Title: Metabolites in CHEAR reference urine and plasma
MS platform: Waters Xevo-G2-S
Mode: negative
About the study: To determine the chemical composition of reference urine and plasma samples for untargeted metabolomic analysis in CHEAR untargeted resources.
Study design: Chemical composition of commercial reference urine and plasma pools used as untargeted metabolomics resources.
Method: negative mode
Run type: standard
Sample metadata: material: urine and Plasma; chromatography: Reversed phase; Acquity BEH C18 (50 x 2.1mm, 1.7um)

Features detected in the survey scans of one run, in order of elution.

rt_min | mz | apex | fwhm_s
5.64 | 505.013 | 1.9e3 | 16
5.64 | 517.002 | 1.8e3 | 5
5.64 | 316.981 | 1.6e3 | 10
5.64 | 565.007 | 1.5e3 | 6
5.64 | 624.998 | 1.4e3 | 9
5.64 | 273.016 | 1.4e3 | 31
5.64 | 441.016 | 1.4e3 | 13
5.64 | 559.013 | 1.4e3 | 12
5.66 | 383.011 | 2.7e3 | 5
5.66 | 449.000 | 2.6e3 | 18
5.66 | 423.003 | 2.4e3 | 10
5.66 | 416.997 | 2.3e3 | 10
5.66 | 346.993 | 2.3e3 | 12
5.66 | 268.992 | 2.2e3 | 12
5.66 | 180.988 | 1.9e3 | 14
5.66 | 292.994 | 1.9e3 | 9
5.66 | 479.015 | 1.8e3 | 10
5.66 | 267.000 | 1.7e3 | 18
5.66 | 287.003 | 1.7e3 | 7
5.66 | 228.993 | 1.6e3 | 8
5.66 | 242.995 | 1.6e3 | 10
5.66 | 404.989 | 1.5e3 | 13
5.66 | 511.005 | 1.5e3 | 14
5.66 | 551.029 | 1.5e3 | 25
5.66 | 465.007 | 1.4e3 | 6
5.67 | 306.997 | 2.0e3 | 9
5.67 | 456.993 | 1.7e3 | 23
5.67 | 300.984 | 1.7e3 | 11
5.67 | 438.992 | 1.7e3 | 12
5.67 | 206.969 | 1.5e3 | 26
5.67 | 444.992 | 1.5e3 | 9
5.69 | 226.995 | 2.7e3 | 46
5.69 | 220.983 | 2.1e3 | 12
5.69 | 381.014 | 1.8e3 | 11
5.69 | 531.018 | 1.6e3 | 12
5.69 | 571.008 | 1.6e3 | 16
5.69 | 488.991 | 1.6e3 | 7
5.69 | 697.015 | 1.5e3 | 8
5.69 | 467.021 | 1.4e3 | 9
5.69 | 551.000 | 1.4e3 | 6
